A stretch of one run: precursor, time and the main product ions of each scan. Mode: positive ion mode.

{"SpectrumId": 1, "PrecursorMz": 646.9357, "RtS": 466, "productMz": [89.0598, 133.0868, 221.1366, 283.1755, 311.2937, 312.2971, 313.3010, 377.2142], "intensity": [5, 3, 3, 3, 100, 24, 3, 2]}

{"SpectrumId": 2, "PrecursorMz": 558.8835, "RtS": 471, "productMz": [81.0710, 89.0594, 95.0865, 109.1036, 133.0892, 177.1137, 263.1628, 311.2934, 312.2969, 313.3001, 333.1902, 349.2730, 377.2196], "intensity": [2, 7, 3, 2, 3, 2, 3, 100, 24, 2, 3, 3, 4]}

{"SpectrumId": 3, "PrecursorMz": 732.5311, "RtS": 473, "productMz": [133.0858, 311.2921, 732.5309], "intensity": [2, 2, 100]}

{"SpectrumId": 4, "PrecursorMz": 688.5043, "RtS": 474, "productMz": [687.5010, 688.5050], "intensity": [100, 39]}

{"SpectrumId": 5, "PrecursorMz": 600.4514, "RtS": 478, "productMz": [95.0844, 119.0895, 133.0983, 163.0429, 167.1110, 265.1460, 365.2281, 598.7294, 600.4518], "intensity": [2, 2, 2, 2, 2, 2, 2, 2, 100]}

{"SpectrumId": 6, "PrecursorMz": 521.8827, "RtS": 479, "productMz": [115.1112, 117.0903, 173.1537, 231.1949, 311.2173, 313.1994, 331.2061, 341.2599, 369.2612, 371.2442, 387.2748, 423.2645, 424.2647, 429.2742, 445.3054, 485.3334, 503.3527, 519.3601], "intensity": [43, 73, 100, 45, 41, 28, 19, 29, 74, 45, 23, 23, 23, 34, 25, 23, 41, 27]}

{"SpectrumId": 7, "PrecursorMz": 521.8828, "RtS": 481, "productMz": [115.1149, 117.0926, 173.1540, 311.2193, 313.1956, 369.2628, 371.2349, 387.2731, 388.2654, 389.2541, 427.2978, 429.2781, 430.2880, 447.2881, 485.3448, 487.3225, 506.3371, 518.2471], "intensity": [22, 25, 100, 20, 18, 49, 26, 17, 17, 16, 17, 45, 30, 25, 21, 27, 16, 19]}

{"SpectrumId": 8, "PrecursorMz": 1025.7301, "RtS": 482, "productMz": [115.1119, 116.1202, 117.0932, 157.1046, 173.1535, 175.1320, 191.1026, 191.1577, 231.1919, 311.2947, 327.1451, 347.2742, 703.3627, 1021.8111, 1022.7709, 1023.6402, 1023.7012, 1025.7297], "intensity": [3, 1, 1, 1, 4, 1, 1, 1, 2, 1, 1, 1, 1, 1, 1, 1, 1, 100]}

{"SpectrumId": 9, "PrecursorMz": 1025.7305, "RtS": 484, "productMz": [109.0656, 123.1176, 173.1319, 173.1558, 189.1149, 227.1690, 249.1807, 263.9706, 311.2942, 323.1487, 376.1945, 405.2669, 453.2722, 455.1524, 466.3008, 535.4014, 1023.7197, 1025.7288], "intensity": [4, 4, 6, 5, 4, 4, 4, 4, 4, 4, 3, 4, 4, 3, 3, 4, 4, 100]}

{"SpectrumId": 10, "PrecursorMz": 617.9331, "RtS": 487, "productMz": [117.0930, 126.0514, 131.0706, 133.0860, 177.0922, 177.1122, 188.1054, 221.1351, 239.1432, 283.1715, 333.1879, 347.2175, 361.1958, 377.2130, 419.2278, 540.0151, 613.3356, 615.4342], "intensity": [37, 33, 32, 90, 34, 100, 38, 55, 31, 43, 44, 51, 37, 50, 37, 55, 47, 33]}

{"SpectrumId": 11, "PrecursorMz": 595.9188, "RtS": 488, "productMz": [89.0603, 133.0854, 177.1120, 221.1370, 243.1198, 283.1740, 284.1720, 309.1865, 310.3046, 333.1835, 377.2132, 421.2352, 449.3248, 469.3504, 485.3404, 514.3878, 525.2825, 593.4016], "intensity": [91, 100, 75, 26, 24, 27, 23, 24, 28, 58, 47, 33, 44, 23, 24, 24, 27, 33]}

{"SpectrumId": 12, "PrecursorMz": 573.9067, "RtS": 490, "productMz": [89.0611, 133.0862, 177.1102, 178.1167, 195.1279, 221.1359, 227.1268, 263.1539, 283.1769, 288.1518, 319.1941, 333.1866, 334.2031, 377.2126, 421.2378, 499.3630, 507.2801, 571.4237], "intensity": [22, 100, 86, 23, 26, 18, 20, 22, 20, 19, 22, 21, 19, 31, 33, 28, 20, 24]}

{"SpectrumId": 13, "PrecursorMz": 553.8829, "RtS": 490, "productMz": [133.0851, 173.1534, 174.1570, 177.1096, 311.2209, 333.1877, 369.2617, 371.2419, 377.2134, 421.2441, 543.3828, 551.3915, 553.8821], "intensity": [3, 3, 2, 2, 2, 2, 2, 2, 2, 2, 2, 7, 100]}

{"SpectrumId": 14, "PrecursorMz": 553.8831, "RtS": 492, "productMz": [115.1117, 117.0921, 173.1539, 255.1536, 369.2574, 371.2368, 377.2190, 389.2476, 429.2787, 447.2918, 485.3394, 487.3291, 503.3440, 551.3911, 553.8830], "intensity": [2, 1, 4, 1, 1, 2, 2, 1, 1, 2, 1, 2, 1, 9, 100]}

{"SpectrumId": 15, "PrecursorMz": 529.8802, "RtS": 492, "productMz": [89.0614, 102.0688, 125.0975, 133.0862, 177.1124, 239.1429, 283.1733, 333.1877, 339.2906, 377.2135, 419.2268, 427.2985, 465.2670, 482.2647, 485.3382, 523.2792, 525.2859, 527.3923], "intensity": [85, 41, 34, 100, 54, 35, 41, 62, 61, 43, 42, 31, 31, 34, 31, 32, 96, 78]}

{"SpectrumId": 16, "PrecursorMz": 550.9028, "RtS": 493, "productMz": [115.0777, 115.1123, 117.0929, 133.0901, 173.1530, 174.1603, 311.2221, 369.2627, 371.2377, 389.2499, 429.2817, 445.3047, 447.2910, 487.3202, 503.3488, 505.3366, 544.4080, 549.3777], "intensity": [41, 69, 58, 32, 100, 36, 34, 41, 41, 36, 76, 53, 38, 48, 59, 44, 34, 52]}

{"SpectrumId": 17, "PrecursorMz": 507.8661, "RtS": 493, "productMz": [89.0607, 133.0606, 133.0862, 177.1109, 217.0972, 283.1752, 303.1396, 333.1648, 333.1916, 377.2137, 391.1939, 419.2267, 421.2397, 441.3282, 463.2563, 467.3559, 481.2596, 500.3652], "intensity": [35, 17, 100, 48, 17, 22, 21, 21, 45, 33, 18, 26, 44, 18, 19, 21, 31, 17]}

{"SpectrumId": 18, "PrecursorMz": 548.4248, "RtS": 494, "productMz": [97.0302, 117.0894, 133.0815, 173.1535, 231.1931, 313.1956, 317.1724, 369.2591, 371.2409, 427.3028, 429.2814, 444.2853, 445.3083, 446.3235, 447.3025, 487.3263, 531.3693, 545.3621], "intensity": [38, 100, 35, 86, 97, 85, 44, 37, 70, 36, 89, 40, 48, 58, 42, 58, 41, 58]}

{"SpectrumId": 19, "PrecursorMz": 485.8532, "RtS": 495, "productMz": [89.0628, 133.0850, 134.0919, 136.1064, 144.0783, 175.1114, 177.1114, 211.1323, 233.1148, 333.1887, 377.2161, 385.2589, 419.2308, 421.2421, 455.3357, 471.3261, 481.2636, 482.2642], "intensity": [23, 59, 21, 17, 17, 23, 63, 24, 67, 33, 41, 17, 19, 21, 23, 17, 100, 18]}

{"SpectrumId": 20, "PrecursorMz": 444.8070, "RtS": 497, "productMz": [87.0366, 98.1063, 123.0799, 133.0993, 191.1018, 195.9841, 235.1252, 252.1821, 319.0766, 331.1844, 347.0961, 381.3487, 393.2114, 443.3043, 444.8082], "intensity": [46, 48, 44, 86, 100, 59, 45, 44, 52, 49, 48, 35, 45, 45, 41]}

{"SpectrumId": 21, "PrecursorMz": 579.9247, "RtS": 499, "productMz": [115.1120, 117.0923, 173.1538, 175.1338, 231.1953, 311.2147, 313.1993, 369.2590, 371.2396, 387.2717, 389.2567, 427.2986, 429.2814, 430.2816, 445.3110, 505.3368, 543.3832, 561.4025], "intensity": [40, 32, 100, 16, 27, 20, 14, 19, 26, 17, 13, 15, 27, 16, 16, 14, 14, 16]}

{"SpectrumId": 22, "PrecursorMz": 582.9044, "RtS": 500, "productMz": [115.1144, 117.0912, 173.1534, 174.1579, 293.1753, 311.2224, 369.2630, 371.2398, 387.2714, 427.3077, 429.2885, 445.3173, 447.2932, 485.3444, 503.3536, 505.3308, 563.3807, 582.9045], "intensity": [2, 1, 3, 1, 1, 2, 2, 1, 1, 1, 1, 1, 1, 1, 1, 1, 1, 100]}

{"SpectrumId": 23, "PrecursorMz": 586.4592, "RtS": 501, "productMz": [140.1110, 149.0966, 165.0966, 173.0942, 233.1129, 263.1618, 293.1752, 307.1857, 331.1528, 333.1662, 543.2541, 580.9235, 582.3961, 582.9058, 583.4056, 583.9082, 584.4086, 584.9009], "intensity": [4, 5, 4, 3, 4, 4, 5, 3, 4, 11, 3, 4, 7, 68, 100, 68, 24, 3]}

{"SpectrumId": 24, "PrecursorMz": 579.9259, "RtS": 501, "productMz": [115.1131, 117.0916, 173.1534, 175.1329, 231.1960, 311.2207, 369.2619, 371.2397, 387.2721, 429.2835, 445.3133, 447.2895, 487.3246, 505.3332, 543.3904, 563.3754, 577.4089, 578.4088], "intensity": [60, 42, 100, 28, 38, 23, 36, 31, 21, 36, 26, 22, 20, 20, 20, 23, 16, 16]}

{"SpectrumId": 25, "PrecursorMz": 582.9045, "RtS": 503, "productMz": [115.1115, 173.1538, 174.1587, 311.2198, 369.2635, 371.2408, 387.2707, 427.3081, 429.2795, 447.2953, 485.3447, 487.3277, 505.3339, 543.3845, 561.3957, 563.3735, 581.3922, 582.9043], "intensity": [3, 2, 1, 1, 1, 3, 1, 1, 1, 1, 1, 1, 1, 1, 1, 1, 1, 100]}

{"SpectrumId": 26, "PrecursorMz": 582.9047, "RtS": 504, "productMz": [109.1051, 115.1122, 139.0790, 147.1178, 159.1140, 173.1518, 277.1842, 293.1733, 313.2664, 369.2587, 371.2444, 389.2661, 429.2848, 487.3188, 503.3504, 581.3970, 582.9041], "intensity": [3, 3, 3, 5, 3, 6, 3, 3, 4, 5, 5, 3, 3, 5, 3, 7, 100]}

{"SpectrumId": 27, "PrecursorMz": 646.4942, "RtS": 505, "productMz": [101.0694, 118.0987, 119.0876, 124.0741, 311.2605, 317.1875, 331.1849, 337.1972, 347.2211, 371.2449, 475.3420, 487.3285, 493.3965, 559.4049, 643.4834, 644.3806, 644.4692, 646.4955], "intensity": [3, 3, 2, 3, 2, 2, 2, 3, 6, 3, 2, 3, 2, 3, 4, 3, 6, 100]}

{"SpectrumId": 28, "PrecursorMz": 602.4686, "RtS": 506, "productMz": [95.0885, 115.0734, 145.0641, 149.1119, 167.1037, 173.1507, 217.1931, 280.1529, 312.3085, 345.2056, 346.2050, 389.2556, 429.2841, 505.3370, 599.4453, 600.3866, 600.4341, 602.4695], "intensity": [9, 12, 9, 10, 10, 22, 10, 9, 10, 48, 29, 13, 15, 16, 10, 9, 16, 100]}

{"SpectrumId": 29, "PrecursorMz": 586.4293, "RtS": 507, "productMz": [89.0548, 95.0885, 115.0798, 129.0746, 165.0926, 167.1045, 183.1111, 261.0251, 289.1538, 307.1908, 321.1937, 333.1682, 335.1762, 342.2719, 383.3054, 421.2343, 543.2672, 583.4554], "intensity": [36, 69, 47, 39, 41, 44, 40, 39, 38, 100, 36, 60, 38, 41, 74, 42, 38, 36]}

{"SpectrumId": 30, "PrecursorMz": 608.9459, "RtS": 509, "productMz": [115.1113, 117.0928, 173.1540, 174.1565, 231.1958, 233.1744, 311.2165, 369.2610, 371.2411, 387.2694, 389.2529, 429.2823, 445.3197, 447.2919, 485.3482, 487.3265, 503.3558, 543.3855], "intensity": [35, 32, 100, 16, 40, 29, 20, 20, 23, 16, 13, 18, 16, 11, 26, 18, 12, 16]}

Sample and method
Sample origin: Homo sapiens
Instrument: maXis
Extract: methanol 100%
Treatment: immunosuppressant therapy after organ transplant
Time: clinic visit
Side: Right
Method: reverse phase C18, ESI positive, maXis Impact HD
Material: hand skin swab
Clinical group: transplant recipients, chronic illness
Study: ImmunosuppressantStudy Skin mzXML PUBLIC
